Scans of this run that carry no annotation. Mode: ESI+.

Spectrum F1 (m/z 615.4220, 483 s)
155.1426 4
185.1330 4
289.1788 4
299.2226 19
317.2079 98
331.1504 5
443.2775 34
499.3380 4
527.3708 60
615.4216 100

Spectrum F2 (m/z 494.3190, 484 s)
253.0420 39
309.1045 92
365.1672 100
421.2291 5

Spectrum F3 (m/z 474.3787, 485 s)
109.1014 19
123.1169 17
187.0961 81
201.1121 80
215.1275 47
225.2209 7
239.2376 5
369.2991 100
383.3164 20
397.3308 21

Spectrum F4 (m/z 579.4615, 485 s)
109.1016 3
185.1541 2
257.2113 6
282.2771 2
285.2434 8
295.2241 15
323.2549 11
351.2525 9
379.2835 10
579.4605 100

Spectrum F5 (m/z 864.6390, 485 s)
200.2010 3
256.2632 17
266.2836 13
284.2946 26
302.3063 3
340.3562 2
504.5120 3
522.5239 100

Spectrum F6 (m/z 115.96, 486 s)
115.9644 66
116.0709 11
116.0820 8
116.1070 65
116.1436 100

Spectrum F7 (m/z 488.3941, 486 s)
109.1014 21
127.1117 74
137.1324 11
155.1428 55
183.1733 4
271.1898 17
299.2211 94
327.2523 96
355.2836 100
447.3462 2

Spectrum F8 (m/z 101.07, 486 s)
101.0713 100
101.0793 32
101.1076 6
101.1154 2

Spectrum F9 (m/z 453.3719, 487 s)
109.1014 35
123.1169 36
137.1324 100
201.1633 22
203.1792 30
213.1635 25
215.1792 32
243.2104 34
255.2108 21
393.3510 57

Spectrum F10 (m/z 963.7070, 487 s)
271.1900 19
293.1715 16
299.2214 21
321.2032 13
327.2526 8
355.2840 19
377.2653 12
383.3152 25
405.2966 11
493.3492 100

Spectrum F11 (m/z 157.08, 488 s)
115.9642 100
133.9747 18
157.0836 37

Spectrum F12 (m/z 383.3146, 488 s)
109.1014 100
123.1171 15
127.1118 93
137.1326 19
155.1428 62
165.1632 4
183.1742 26
383.3156 50

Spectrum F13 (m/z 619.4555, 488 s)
229.1786 7
299.2209 22
321.2028 7
321.2389 34
335.1819 9
337.2719 7
447.3071 23
503.3712 9
531.4011 35
619.4512 100

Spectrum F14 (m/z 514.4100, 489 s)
107.0857 19
127.1117 34
135.1168 43
155.1427 20
271.1898 60
299.2212 31
325.2367 29
327.2522 38
353.2678 34
381.2993 100

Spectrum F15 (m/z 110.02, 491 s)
110.0604 17
110.0715 100

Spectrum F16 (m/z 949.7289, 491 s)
215.1272 14
229.0012 19
237.1087 13
383.3148 28
405.2970 20
411.3460 11
479.3696 36
493.3491 100
602.4879 13
770.6781 13

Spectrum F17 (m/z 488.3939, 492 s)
109.1014 11
123.1169 6
127.1117 2
137.1327 4
215.1275 100
239.2365 10
243.1588 10
355.2837 11
383.3149 62
411.3459 4

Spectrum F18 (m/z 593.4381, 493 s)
199.1695 5
229.1798 5
295.2242 12
309.3253 19
310.3096 100
327.3375 4
337.2334 4
421.2926 5
505.3885 7
593.4440 61

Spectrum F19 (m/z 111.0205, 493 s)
102.9566 100
106.0154 76

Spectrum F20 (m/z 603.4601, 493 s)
265.1780 3
285.2418 14
293.2098 3
319.2237 85
375.2500 24
515.3709 2
557.5001 11
603.4581 100

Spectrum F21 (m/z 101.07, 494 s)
101.0348 5
101.0713 100
101.0793 25
101.1076 8

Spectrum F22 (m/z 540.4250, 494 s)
109.1014 13
121.1013 8
123.1170 9
135.1167 16
243.1587 100
263.2365 9
297.2057 12
353.2685 8
407.3149 35
435.3464 35

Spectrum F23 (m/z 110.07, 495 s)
110.0605 14
110.0715 100

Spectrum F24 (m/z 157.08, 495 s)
115.9642 100
133.9747 20
157.0837 43

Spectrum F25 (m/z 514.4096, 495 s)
109.1013 8
111.1172 4
121.1013 7
135.1167 12
149.1325 4
215.1276 100
247.2419 4
265.2524 11
381.2993 5
409.3308 60

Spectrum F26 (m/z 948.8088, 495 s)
197.0113 19
213.0064 26
214.9853 28
229.0010 100
254.9626 21
267.0891 18
281.1048 22
325.0759 23
601.4857 64
769.6716 69

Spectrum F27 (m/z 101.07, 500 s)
101.0349 17
101.0713 100
101.0793 22
101.1078 19
101.1155 4

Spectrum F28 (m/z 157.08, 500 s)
115.9642 100
116.9721 3
121.1015 2
133.9745 15
157.0836 71

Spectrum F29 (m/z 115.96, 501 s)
115.9643 20
116.0164 4
116.0707 9
116.0822 4
116.1072 49
116.1435 100

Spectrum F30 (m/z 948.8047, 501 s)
197.0116 18
213.0060 25
214.9856 29
229.0011 100
247.0115 20
254.9627 21
281.1049 22
325.0761 23
601.4846 64
769.6724 71

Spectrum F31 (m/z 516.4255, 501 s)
109.1014 25
123.1170 3
127.1117 67
137.1323 12
155.1429 66
183.1741 13
299.2212 43
327.2524 100
355.2837 71
383.3150 58

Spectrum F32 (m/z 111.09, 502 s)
102.9566 1
111.0919 100

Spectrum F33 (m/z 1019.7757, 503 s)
127.1116 5
299.2209 18
321.2037 12
327.2527 13
349.2333 8
355.2841 12
377.2657 8
383.3148 32
405.2968 21
521.3807 100

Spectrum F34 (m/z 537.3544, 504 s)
281.2948 22
282.2788 100
299.0595 4
299.3052 12
300.0638 5

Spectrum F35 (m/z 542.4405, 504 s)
109.1014 40
121.1011 24
127.1117 82
135.1168 32
209.1899 21
299.2211 100
327.2527 18
353.2681 20
381.2993 81
409.3307 78

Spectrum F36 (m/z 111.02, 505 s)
102.9566 78
106.0152 100

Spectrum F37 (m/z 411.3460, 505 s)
109.1014 100
111.1170 11
123.1168 29
127.1117 70
137.1323 24
151.1480 2
155.1429 55
183.1741 28
211.2055 10
411.3498 66

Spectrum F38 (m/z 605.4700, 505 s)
109.1010 1
285.2423 3
293.2080 56
313.2732 9
321.2393 21
349.2343 26
377.2662 6
605.4744 100

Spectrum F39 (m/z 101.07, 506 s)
101.0349 36
101.0714 100
101.0793 15
101.1077 27

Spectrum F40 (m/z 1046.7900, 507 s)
243.1586 35
265.1406 32
411.3474 19
437.3617 30
438.3653 24
459.3457 16
521.3809 39
522.3832 42
547.3962 90
548.3995 100

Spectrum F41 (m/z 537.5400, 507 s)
281.2947 23
282.2786 100
299.3051 13
300.0612 5

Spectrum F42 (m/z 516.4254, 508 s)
109.1014 18
127.1116 17
155.1431 9
215.1273 19
239.2372 10
243.1586 100
271.1899 23
355.2834 10
383.3153 36
411.3464 57

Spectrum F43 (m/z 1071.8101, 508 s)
243.1589 17
265.1400 11
297.2054 7
409.3324 11
431.3147 8
437.3606 25
459.3437 16
547.3961 100
573.4137 10
587.5490 8

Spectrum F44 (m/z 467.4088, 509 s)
109.1014 100
111.1173 8
123.1170 29
127.1120 11
137.1321 33
155.1428 70
183.1745 11
211.2054 6
447.3463 8
467.4077 50

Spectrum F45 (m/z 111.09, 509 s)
102.9565 1
111.0919 100

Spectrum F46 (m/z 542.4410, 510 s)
107.0858 8
109.1014 14
135.1168 29
243.1588 100
265.2517 13
269.1741 11
297.2054 12
355.2833 17
409.3309 31
437.3617 46

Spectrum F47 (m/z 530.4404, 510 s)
109.1014 57
127.1118 79
155.1428 38
271.1900 100
285.2055 34
313.2368 54
341.2680 48
369.2995 86
397.3307 90
425.3619 53

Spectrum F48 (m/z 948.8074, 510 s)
213.0062 29
214.9855 31
229.0011 100
247.0119 23
254.9621 26
254.9986 22
267.0888 19
325.0773 25
601.4858 71
769.6721 68

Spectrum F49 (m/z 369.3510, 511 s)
109.1014 58
121.1013 23
123.1169 29
135.1168 59
147.1167 95
149.1324 32
161.1323 83
175.1480 35
215.1791 25
369.3509 100

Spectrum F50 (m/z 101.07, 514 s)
101.0349 53
101.0713 100
101.0793 20
101.1077 39

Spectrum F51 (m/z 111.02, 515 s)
110.0715 4
111.0443 1
111.0566 2
111.0674 3
111.0919 100

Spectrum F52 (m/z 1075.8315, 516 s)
299.2210 11
321.2029 10
327.2522 16
349.2348 12
355.2841 11
377.2657 9
383.3150 10
411.3462 29
433.3287 19
549.4118 100

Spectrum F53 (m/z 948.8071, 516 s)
213.0063 29
214.9857 31
229.0011 100
247.0117 25
254.9637 17
254.9978 17
281.1045 20
325.0771 20
601.4853 61
769.6729 68

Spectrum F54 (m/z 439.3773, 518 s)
109.1014 100
111.1172 16
123.1170 35
127.1118 62
137.1324 30
155.1428 64
183.1745 7
211.2051 17
239.2364 5
439.3773 58

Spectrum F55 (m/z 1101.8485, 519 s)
271.1898 23
293.1717 18
299.2210 10
437.3619 11
439.3773 13
459.3441 10
465.3931 16
487.3752 11
549.4117 46
575.4272 100

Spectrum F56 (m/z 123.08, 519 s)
108.0556 3
110.1021 2
123.0795 100

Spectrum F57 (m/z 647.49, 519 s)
237.1456 8
265.1770 23
293.2084 37
321.2392 7
355.2851 9
391.2448 14
419.2760 16
559.4322 40
587.4624 6
647.4849 100

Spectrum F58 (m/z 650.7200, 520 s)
264.2683 3
268.2992 5
282.3151 100
422.2954 3
492.5508 7
496.5429 8
520.5807 43
522.5958 13
538.5922 17
562.4519 7

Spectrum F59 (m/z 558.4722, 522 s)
109.1014 52
127.1118 56
155.1429 54
299.2213 100
313.2369 38
341.2680 34
369.2995 73
397.3307 46
425.3617 80
453.3930 37

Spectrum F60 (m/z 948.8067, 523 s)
213.0063 34
214.9854 31
229.0012 100
247.0109 23
254.9627 21
254.9979 19
281.1047 21
325.0765 20
601.4853 67
769.6721 74

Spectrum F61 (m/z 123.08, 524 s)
107.0536 3
123.0795 100

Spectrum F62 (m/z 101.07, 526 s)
100.1104 2
101.0349 60
101.0713 100
101.0793 14
101.1077 45

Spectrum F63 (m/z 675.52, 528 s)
265.1777 3
293.2081 60
321.2394 13
383.3148 10
419.2761 38
447.3061 7
559.4326 4
565.4828 5
587.4636 51
675.5158 100

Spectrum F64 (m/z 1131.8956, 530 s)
299.2214 8
321.2027 7
327.2525 17
349.2344 14
383.3148 12
405.2971 9
411.3457 10
439.3776 24
461.3593 16
577.4432 100

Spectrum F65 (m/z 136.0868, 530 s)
107.0605 1
109.0108 2
109.0763 26
119.0605 7
136.0868 100

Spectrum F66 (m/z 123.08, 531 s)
107.1841 3
123.0796 100

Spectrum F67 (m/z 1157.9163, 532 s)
299.2212 23
321.2031 20
465.3944 10
467.4093 11
487.3755 8
489.3887 7
493.4237 15
515.4064 11
577.4431 47
603.4586 100

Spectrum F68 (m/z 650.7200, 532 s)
268.2997 6
282.3150 100
296.3310 2
492.5502 7
496.5442 7
510.5602 3
520.5808 42
522.5969 14
538.5914 14

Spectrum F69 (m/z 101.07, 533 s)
101.0348 68
101.0712 100
101.0791 19
101.1077 49

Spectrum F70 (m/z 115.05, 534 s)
103.1367 7
115.0502 100

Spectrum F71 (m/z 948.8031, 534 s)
213.0059 29
214.9852 37
229.0012 100
230.0014 39
247.0116 31
254.9988 20
325.0764 23
601.4864 35
602.4866 65
770.6748 85

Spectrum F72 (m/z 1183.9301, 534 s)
299.2208 13
321.2025 14
327.2524 9
409.3315 9
493.4243 19
515.4066 12
519.4403 10
577.4418 12
603.4586 100
629.4754 54

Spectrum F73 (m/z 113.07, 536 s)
113.0350 2
113.0597 10
113.0712 66
113.0836 14
113.0903 67
113.1074 100

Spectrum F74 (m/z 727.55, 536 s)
317.2079 59
319.2243 35
337.1051 4
411.3444 8
445.2946 17
471.3085 26
499.3399 7
611.4634 39
639.4949 23
727.5485 100

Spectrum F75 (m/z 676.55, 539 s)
107.0857 35
109.1016 49
121.1013 71
135.1168 62
261.2214 32
381.2993 100
405.2989 58
522.4599 40
544.4396 26
571.4695 29

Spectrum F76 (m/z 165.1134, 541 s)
107.0606 9
111.0919 13
122.0713 16
123.0666 9
123.0917 10
124.0870 50
125.0947 10
138.1024 7
148.0867 33
165.1134 100

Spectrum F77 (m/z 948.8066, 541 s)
213.0062 30
214.9856 32
229.0011 100
247.0115 20
254.9622 20
254.9980 17
281.1046 20
325.0775 22
601.4850 65
769.6717 72

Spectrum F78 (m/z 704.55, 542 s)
293.2082 16
294.2123 9
321.2396 24
322.2430 21
447.3063 17
448.3106 24
588.4675 14
615.4933 4
616.4983 29
704.5506 100

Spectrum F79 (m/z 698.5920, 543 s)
109.1014 31
111.1170 16
123.1169 22
137.1324 12
239.2365 16
299.2576 15
383.3150 100
411.3460 22
425.3253 36
593.5131 34

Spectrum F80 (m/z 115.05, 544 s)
112.0253 6
115.0502 100

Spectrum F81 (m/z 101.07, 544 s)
101.0349 64
101.0713 100
101.0792 19
101.1077 42

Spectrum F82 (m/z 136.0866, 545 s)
107.0607 2
109.0111 2
109.0763 27
119.0605 6
121.0637 1
121.0892 1
136.0868 100

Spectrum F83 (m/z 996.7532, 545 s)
147.1199 43
209.0482 33
213.0059 29
214.9856 30
229.0012 100
293.1422 37
325.0767 61
339.0935 38
433.2976 59
601.4852 73

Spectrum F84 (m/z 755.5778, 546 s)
317.2077 4
319.2244 77
321.2383 4
437.3644 6
473.3221 43
527.3745 4
585.4498 4
598.0156 3
639.4925 42
755.5771 100

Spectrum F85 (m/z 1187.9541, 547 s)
327.2529 10
355.2839 12
377.2654 9
411.3457 15
433.3279 10
439.3782 12
461.3595 8
467.4086 14
489.3909 9
605.4745 100

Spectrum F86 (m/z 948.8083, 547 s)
213.0065 33
214.9855 29
229.0011 100
247.0115 19
254.9624 20
254.9987 20
325.0756 19
365.1040 22
601.4855 70
769.6725 72

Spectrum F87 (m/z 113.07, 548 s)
113.0598 11
113.0714 67
113.0838 13
113.0904 69
113.1075 100

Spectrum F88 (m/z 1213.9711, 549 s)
327.2523 21
349.2346 19
437.3607 8
459.3433 8
467.4088 10
489.3875 7
493.4243 13
515.4059 11
605.4748 46
631.4902 100

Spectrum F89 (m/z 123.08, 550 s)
112.5362 3
123.0796 100

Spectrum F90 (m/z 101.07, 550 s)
101.0349 55
101.0713 100
101.0793 14
101.1077 32

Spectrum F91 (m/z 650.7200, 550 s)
268.2993 6
282.3150 100
454.4967 2
492.5497 9
496.5451 8
510.5595 2
520.5809 43
522.5966 11
538.5917 15

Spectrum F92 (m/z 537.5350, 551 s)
281.2947 23
282.2787 100
299.3052 12

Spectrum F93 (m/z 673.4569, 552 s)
327.2529 18
349.2343 12
355.2843 18
377.2662 13
383.3144 17
405.2986 8
495.4402 37
496.4427 8
517.4223 16
605.4749 100

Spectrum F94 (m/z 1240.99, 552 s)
355.2831 23
375.2504 20
377.2658 21
522.4590 24
543.4370 23
544.4418 21
631.4904 94
632.4934 100
657.5060 67
658.5095 82

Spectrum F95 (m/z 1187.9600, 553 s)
109.1015 4
327.2525 14
349.2340 12
355.2839 13
377.2655 9
383.3153 10
405.2958 7
495.4400 31
517.4227 16
605.4744 100

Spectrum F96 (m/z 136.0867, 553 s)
107.0606 1
109.0763 29
116.9673 1
119.0604 7
121.0643 1
121.0885 1
136.0868 100

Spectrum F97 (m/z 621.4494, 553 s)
112.9789 4
281.2951 28
282.2788 100
299.3048 31
336.2180 4
341.8677 5

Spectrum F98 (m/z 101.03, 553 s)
101.0349 63
101.0610 14
101.0713 100
101.0792 15
101.1076 39

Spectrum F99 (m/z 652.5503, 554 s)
109.1014 38
121.1013 17
123.1169 21
211.2054 25
263.2364 15
353.2681 24
355.2835 100
407.3148 51
409.3304 14
547.4714 39

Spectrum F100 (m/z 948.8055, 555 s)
213.0063 29
214.9854 30
229.0012 100
247.0121 24
254.9625 24
254.9992 20
281.1049 18
325.0773 20
601.4853 65
769.6741 73

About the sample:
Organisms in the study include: Homo sapiens, Felis catus
Instrument: qExactive
Study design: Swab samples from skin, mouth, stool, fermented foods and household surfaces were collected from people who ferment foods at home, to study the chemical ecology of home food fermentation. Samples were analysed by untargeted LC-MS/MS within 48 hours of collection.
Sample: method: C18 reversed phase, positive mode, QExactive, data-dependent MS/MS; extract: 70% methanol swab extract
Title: Fermentation Festival Samples GNPS
MassIVE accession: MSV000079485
